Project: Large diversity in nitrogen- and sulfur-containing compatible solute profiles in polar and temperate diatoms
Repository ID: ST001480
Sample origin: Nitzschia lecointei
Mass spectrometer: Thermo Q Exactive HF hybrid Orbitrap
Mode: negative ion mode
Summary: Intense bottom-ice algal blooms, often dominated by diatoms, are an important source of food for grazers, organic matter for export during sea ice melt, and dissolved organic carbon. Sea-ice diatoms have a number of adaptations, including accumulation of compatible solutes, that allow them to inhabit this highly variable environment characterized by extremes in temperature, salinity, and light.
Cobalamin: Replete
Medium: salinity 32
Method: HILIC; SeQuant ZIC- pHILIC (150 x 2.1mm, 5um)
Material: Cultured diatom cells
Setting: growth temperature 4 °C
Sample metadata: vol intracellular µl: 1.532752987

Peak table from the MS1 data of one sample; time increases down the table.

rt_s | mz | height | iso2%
628 | 227.499 | 1.8e5 | -
628 | 102.055 | 1.8e5 | -
628 | 61.998 | 1.6e5 | -
628 | 382.133 | 1.1e5 | -
628 | 172.062 | 1.1e5 | -
628 | 201.077 | 9.0e4 | -
629 | 372.152 | 6.4e5 | -
629 | 507.194 | 2.9e5 | -
629 | 88.003 | 1.5e5 | -
630 | 60.869 | 6.7e5 | -
631 | 289.070 | 7.5e5 | 45
631 | 275.075 | 3.0e5 | -
631 | 275.063 | 1.9e5 | -
632 | 138.066 | 2.4e5 | -
632 | 97.040 | 1.8e5 | -
632 | 96.056 | 1.2e5 | -
632 | 451.145 | 1.2e5 | -
632 | 184.062 | 1.1e5 | -
632 | 111.019 | 9.6e4 | -
632 | 316.089 | 3.4e5 | -
632 | 135.944 | 1.0e5 | -
633 | 214.080 | 2.5e5 | -
634 | 141.001 | 1.5e5 | -
634 | 177.078 | 1.3e5 | -
635 | 60.973 | 1.6e5 | -
635 | 117.018 | 1.5e5 | -
636 | 373.112 | 2.0e5 | -
636 | 108.019 | 1.2e5 | -
636 | 87.019 | 1.1e5 | -
637 | 131.070 | 1.6e5 | -
637 | 146.024 | 1.0e5 | -
638 | 61.004 | 3.2e5 | -
638 | 202.083 | 3.0e5 | -
638 | 410.204 | 2.4e5 | -
638 | 161.056 | 1.7e5 | -
639 | 197.030 | 4.0e5 | -
639 | 60.947 | 3.5e5 | -
639 | 404.559 | 1.1e5 | -
639 | 213.008 | 7.3e4 | -
640 | 149.046 | 1.5e5 | -
640 | 190.073 | 1.3e5 | -
640 | 73.028 | 1.3e5 | -
640 | 206.163 | 1.0e5 | -
640 | 96.984 | 1.0e5 | -
640 | 197.043 | 5.3e5 | -
640 | 81.045 | 3.5e5 | -
641 | 111.055 | 3.0e5 | -
641 | 373.100 | 1.2e5 | -
642 | 316.163 | 5.2e5 | -
642 | 96.976 | 5.1e5 | -
642 | 143.107 | 1.5e5 | -
642 | 184.062 | 8.3e4 | -
643 | 95.979 | 6.8e5 | -
643 | 214.080 | 2.0e5 | -
643 | 84.008 | 1.8e5 | -
643 | 164.035 | 1.7e5 | -
643 | 75.994 | 1.3e5 | -
643 | 155.946 | 1.3e5 | -
644 | 187.061 | 2.2e5 | -
644 | 162.067 | 1.8e5 | -
644 | 133.040 | 1.5e5 | -
644 | 163.024 | 1.2e5 | -
646 | 60.869 | 5.9e5 | -
646 | 61.027 | 3.0e5 | -
646 | 173.957 | 2.8e5 | -
646 | 114.935 | 2.2e5 | -
646 | 60.978 | 2.1e5 | -
646 | 170.045 | 9.9e4 | -
647 | 61.017 | 4.6e5 | -
647 | 82.029 | 4.2e5 | -
647 | 107.024 | 2.8e5 | -
647 | 95.024 | 2.7e5 | -
647 | 144.056 | 1.4e5 | -
647 | 161.083 | 1.4e5 | -
647 | 96.056 | 1.2e5 | -
647 | 78.966 | 1.1e5 | -
648 | 65.013 | 7.2e5 | -
648 | 304.145 | 6.4e5 | -
648 | 232.925 | 1.7e5 | -
648 | 77.968 | 1.5e5 | -
648 | 191.019 | 1.5e5 | -
648 | 85.028 | 1.4e5 | -
648 | 179.056 | 1.2e5 | -
648 | 237.023 | 1.2e5 | -
648 | 125.035 | 1.2e5 | -
648 | 203.093 | 1.1e5 | -
650 | 207.051 | 7.3e5 | -
650 | 61.010 | 2.2e5 | -
650 | 89.023 | 2.1e5 | -
650 | 60.974 | 2.1e5 | -
650 | 227.496 | 2.0e5 | -
650 | 134.960 | 1.8e5 | -
651 | 215.033 | 2.1e5 | -
651 | 76.990 | 2.0e5 | -
651 | 72.992 | 1.7e5 | -
651 | 78.918 | 1.2e5 | -
652 | 156.943 | 1.8e5 | -
652 | 208.934 | 1.7e5 | -
652 | 235.954 | 1.0e5 | -
653 | 60.869 | 6.1e5 | -
654 | 132.983 | 1.7e5 | -
654 | 148.961 | 1.7e5 | -
654 | 116.934 | 1.2e5 | -
655 | 154.062 | 6.4e5 | -
655 | 140.965 | 1.9e5 | -
655 | 339.905 | 1.9e5 | -
656 | 116.928 | 5.6e5 | -
656 | 180.958 | 1.3e5 | -
657 | 145.051 | 7.2e5 | -
657 | 92.024 | 6.1e5 | -
657 | 68.013 | 5.8e5 | -
657 | 130.040 | 4.5e5 | -
657 | 163.062 | 4.4e5 | -
657 | 82.040 | 4.3e5 | -
657 | 148.051 | 3.9e5 | -
657 | 150.067 | 3.3e5 | -
657 | 122.035 | 3.3e5 | -
657 | 95.024 | 3.0e5 | -
657 | 99.019 | 2.7e5 | -
657 | 194.906 | 2.5e5 | -
658 | 80.916 | 1.3e5 | -
659 | 267.073 | 2.7e5 | -
659 | 112.985 | 1.8e5 | -
659 | 448.232 | 1.4e5 | -
659 | 283.638 | 8.2e4 | -
660 | 60.967 | 7.0e5 | -
660 | 226.054 | 3.4e5 | -
660 | 113.023 | 1.4e5 | -
661 | 337.907 | 3.7e5 | -
661 | 100.985 | 2.1e5 | -
662 | 61.017 | 6.0e5 | -
662 | 171.012 | 1.8e5 | -
662 | 177.041 | 1.4e5 | -
662 | 208.934 | 8.4e4 | -
663 | 91.058 | 3.3e5 | -
663 | 191.019 | 7.7e4 | -
663 | 88.039 | 7.1e5 | -
663 | 87.044 | 1.3e5 | -
663 | 164.035 | 1.1e5 | -
664 | 414.248 | 1.3e5 | -
664 | 116.934 | 9.1e4 | -
664 | 199.170 | 8.9e4 | -
665 | 60.957 | 2.8e5 | -
666 | 105.045 | 6.3e5 | -
667 | 61.017 | 3.1e5 | -
668 | 113.035 | 5.7e5 | -
668 | 61.004 | 2.6e5 | -
668 | 214.081 | 2.0e5 | -
668 | 101.060 | 1.3e5 | -
669 | 283.265 | 3.4e5 | -
669 | 61.998 | 2.0e5 | -
669 | 181.014 | 1.3e5 | -
669 | 206.163 | 1.1e5 | -
670 | 61.027 | 3.2e5 | -
670 | 249.970 | 2.1e5 | -
670 | 112.998 | 1.3e5 | -
671 | 299.098 | 3.4e5 | -
671 | 114.019 | 3.2e5 | -
672 | 227.491 | 1.9e5 | -
672 | 87.019 | 1.4e5 | -
672 | 75.994 | 1.3e5 | -
673 | 185.041 | 2.5e5 | -
673 | 61.010 | 1.9e5 | -
673 | 319.028 | 3.3e5 | -
674 | 92.049 | 1.9e5 | -
674 | 291.132 | 1.7e5 | -
675 | 61.027 | 3.7e5 | -
675 | 168.015 | 3.2e5 | -
675 | 313.102 | 2.5e5 | -
675 | 129.038 | 1.3e5 | -
676 | 136.051 | 7.6e5 | -
676 | 82.029 | 7.5e5 | -
676 | 163.062 | 7.2e5 | -
676 | 120.056 | 6.7e5 | -
676 | 68.013 | 6.7e5 | -
676 | 105.045 | 6.6e5 | -
676 | 131.036 | 6.2e5 | -
676 | 122.035 | 5.5e5 | -
676 | 82.040 | 5.4e5 | -
676 | 150.066 | 5.3e5 | -
676 | 121.051 | 5.2e5 | -
676 | 81.045 | 5.2e5 | -
676 | 134.035 | 5.1e5 | -
676 | 171.067 | 5.0e5 | -
676 | 157.051 | 5.0e5 | -
676 | 130.040 | 4.7e5 | -
676 | 186.078 | 4.6e5 | -
676 | 107.024 | 4.6e5 | -
676 | 118.040 | 4.3e5 | -
676 | 95.024 | 4.1e5 | -
676 | 133.051 | 4.0e5 | -
676 | 110.035 | 4.0e5 | -
676 | 175.062 | 4.0e5 | -
676 | 159.067 | 3.7e5 | -
676 | 189.078 | 3.1e5 | -
676 | 162.067 | 2.6e5 | -
676 | 111.019 | 2.5e5 | -
676 | 93.008 | 2.4e5 | -
676 | 99.019 | 2.3e5 | -
676 | 172.062 | 2.3e5 | -
676 | 97.040 | 2.2e5 | -
676 | 137.035 | 2.2e5 | -
676 | 101.071 | 1.9e5 | -
676 | 88.003 | 1.8e5 | -
676 | 84.008 | 1.8e5 | -
676 | 164.046 | 1.7e5 | -
676 | 146.058 | 1.7e5 | -
676 | 119.060 | 1.5e5 | -
677 | 148.051 | 6.3e5 | -
677 | 123.055 | 5.1e5 | -
677 | 111.055 | 3.9e5 | -
677 | 124.051 | 3.5e5 | -
677 | 177.078 | 3.4e5 | -
677 | 138.066 | 3.1e5 | -
677 | 459.171 | 2.7e5 | -
677 | 96.056 | 2.3e5 | -
677 | 118.050 | 1.9e5 | -
677 | 96.008 | 1.8e5 | -
677 | 141.001 | 1.6e5 | -
679 | 60.869 | 6.8e5 | -
679 | 167.043 | 6.3e5 | -
679 | 359.184 | 1.9e5 | -
679 | 176.056 | 1.3e5 | -
679 | 72.008 | 1.3e5 | -
679 | 103.998 | 7.9e4 | -
680 | 60.982 | 6.7e5 | -
680 | 201.019 | 1.9e5 | -
680 | 164.035 | 1.5e5 | -
680 | 61.006 | 1.3e5 | -
681 | 339.905 | 1.8e5 | -
681 | 112.039 | 9.5e4 | -
682 | 61.017 | 3.3e5 | -
682 | 230.040 | 2.4e5 | -
683 | 215.068 | 1.6e5 | -
683 | 115.039 | 1.8e5 | -
684 | 144.066 | 1.8e5 | -
684 | 225.034 | 1.2e5 | -
686 | 61.017 | 5.7e5 | -
686 | 115.075 | 1.5e5 | -
687 | 61.005 | 2.5e5 | -
688 | 60.869 | 5.7e5 | -
688 | 210.008 | 1.3e5 | -
688 | 132.983 | 1.0e5 | -
689 | 65.013 | 7.3e5 | -
689 | 138.066 | 3.1e5 | -
689 | 402.165 | 2.3e5 | -
689 | 108.019 | 2.1e5 | -
689 | 227.493 | 2.0e5 | -
689 | 121.040 | 2.0e5 | -
689 | 134.071 | 1.4e5 | -
690 | 61.027 | 2.9e5 | -
691 | 120.056 | 7.8e5 | -
691 | 131.035 | 7.4e5 | -
691 | 105.045 | 7.1e5 | -
691 | 130.040 | 5.9e5 | -
691 | 171.067 | 5.7e5 | -
691 | 118.040 | 5.4e5 | -
691 | 134.035 | 4.8e5 | -
691 | 157.051 | 4.1e5 | -
691 | 147.067 | 3.5e5 | -
691 | 172.062 | 3.3e5 | -
691 | 189.078 | 3.2e5 | -
691 | 144.056 | 2.7e5 | -
691 | 192.988 | 2.5e5 | -
691 | 198.078 | 2.3e5 | -
691 | 487.179 | 2.2e5 | -
691 | 173.046 | 1.8e5 | -
691 | 93.008 | 1.6e5 | -
691 | 149.046 | 1.5e5 | -
691 | 146.035 | 1.5e5 | -
691 | 187.062 | 1.4e5 | -
691 | 137.035 | 1.4e5 | -
691 | 111.019 | 1.2e5 | -
691 | 89.013 | 1.1e5 | -
691 | 152.001 | 8.4e4 | -
691 | 237.002 | 2.7e5 | -
692 | 164.071 | 3.7e5 | -
692 | 214.081 | 2.1e5 | -
692 | 159.029 | 1.5e5 | -
693 | 346.056 | 6.9e5 | -
693 | 96.969 | 3.1e5 | -
693 | 167.011 | 1.4e5 | -
693 | 575.200 | 1.3e5 | -
693 | 88.003 | 8.4e4 | -
694 | 152.995 | 5.2e5 | -
694 | 181.027 | 4.2e5 | -
694 | 428.110 | 3.4e5 | -
694 | 242.080 | 3.3e5 | -
694 | 125.000 | 2.3e5 | -
694 | 241.072 | 2.0e5 | -
694 | 226.964 | 1.3e5 | -
695 | 226.048 | 6.1e5 | -
696 | 60.978 | 2.8e5 | -
696 | 343.210 | 1.5e5 | -
696 | 89.023 | 1.2e5 | -
697 | 61.009 | 1.8e5 | -
697 | 339.904 | 1.7e5 | -
697 | 173.010 | 1.7e5 | -
697 | 73.028 | 1.2e5 | -
697 | 101.060 | 1.2e5 | -
698 | 352.045 | 1.4e5 | -
699 | 96.056 | 9.1e4 | -
699 | 344.006 | 2.0e5 | -
699 | 574.158 | 1.4e5 | -
701 | 403.149 | 6.4e5 | -
701 | 61.017 | 3.5e5 | -
701 | 114.935 | 2.1e5 | -
702 | 202.003 | 2.4e5 | -
702 | 147.042 | 2.0e5 | -
703 | 486.091 | 1.1e5 | -
704 | 315.069 | 4.4e5 | -
704 | 293.100 | 1.3e5 | -
704 | 112.039 | 7.8e4 | -
705 | 168.027 | 6.3e5 | -
705 | 315.081 | 4.4e5 | -
705 | 476.084 | 1.7e5 | -
706 | 131.034 | 6.4e5 | -
706 | 488.163 | 6.4e5 | -
706 | 186.025 | 6.3e5 | -
706 | 61.027 | 3.0e5 | -
706 | 103.058 | 2.6e5 | -
706 | 337.051 | 2.1e5 | -
706 | 87.044 | 2.1e5 | -
706 | 60.957 | 2.1e5 | -
706 | 331.046 | 1.7e5 | -
707 | 161.045 | 4.3e5 | -
707 | 93.033 | 2.4e5 | -
707 | 214.081 | 2.1e5 | -
707 | 343.995 | 1.5e5 | -
707 | 141.001 | 1.5e5 | -
707 | 103.998 | 1.4e5 | -
707 | 116.933 | 1.1e5 | -
707 | 60.978 | 2.4e5 | -
708 | 164.011 | 7.6e5 | -
708 | 115.075 | 1.2e5 | -
708 | 226.018 | 8.5e4 | -
709 | 60.967 | 5.3e5 | -
709 | 313.053 | 3.6e5 | -
709 | 489.166 | 1.3e5 | -
709 | 181.050 | 1.3e5 | -
709 | 164.035 | 1.1e5 | -
709 | 329.067 | 9.3e4 | -
710 | 163.039 | 1.7e5 | -
711 | 84.008 | 1.7e5 | -
712 | 60.869 | 6.8e5 | -
712 | 301.066 | 2.6e5 | -
712 | 143.107 | 1.3e5 | -
712 | 194.906 | 1.3e5 | -
713 | 118.040 | 5.2e5 | -
713 | 61.010 | 1.9e5 | -
713 | 662.104 | 1.7e5 | -
713 | 133.040 | 1.5e5 | -
713 | 204.051 | 9.3e4 | -
714 | 92.024 | 7.8e5 | -
714 | 82.040 | 5.9e5 | -
714 | 136.051 | 5.8e5 | -
714 | 163.062 | 5.8e5 | -
714 | 157.051 | 5.1e5 | -
714 | 159.067 | 4.8e5 | -
714 | 123.055 | 4.6e5 | -
714 | 111.055 | 4.4e5 | -
714 | 110.035 | 3.8e5 | -
714 | 108.019 | 3.7e5 | -
714 | 90.009 | 2.7e5 | -
714 | 173.083 | 2.3e5 | -
714 | 93.008 | 2.2e5 | -
714 | 190.073 | 2.0e5 | -
714 | 202.073 | 1.9e5 | -
714 | 341.109 | 1.8e5 | -
714 | 100.039 | 1.4e5 | -
715 | 474.147 | 3.6e5 | -
716 | 60.980 | 2.7e5 | -
716 | 215.052 | 1.8e5 | -
716 | 404.105 | 1.4e5 | -
716 | 87.019 | 1.1e5 | -
717 | 339.905 | 1.4e5 | -
717 | 60.967 | 7.8e5 | -
717 | 117.018 | 6.2e5 | -
717 | 113.023 | 1.8e5 | -
718 | 61.003 | 3.9e5 | -
718 | 154.012 | 3.0e5 | -
718 | 85.028 | 1.8e5 | -
719 | 60.869 | 6.9e5 | -
719 | 205.072 | 1.8e5 | -
719 | 116.024 | 1.5e5 | -
719 | 187.987 | 1.5e5 | -
719 | 60.974 | 1.4e5 | -
719 | 111.019 | 1.3e5 | -
721 | 61.017 | 5.7e5 | -
721 | 172.010 | 3.1e5 | -
721 | 160.051 | 1.3e5 | -
722 | 128.034 | 4.0e5 | -
722 | 75.994 | 1.4e5 | -
723 | 131.035 | 7.5e5 | -
723 | 130.040 | 7.2e5 | -
723 | 121.051 | 6.9e5 | -
723 | 163.062 | 5.9e5 | -
723 | 171.067 | 5.6e5 | -
723 | 144.056 | 2.8e5 | -
723 | 187.062 | 2.2e5 | -
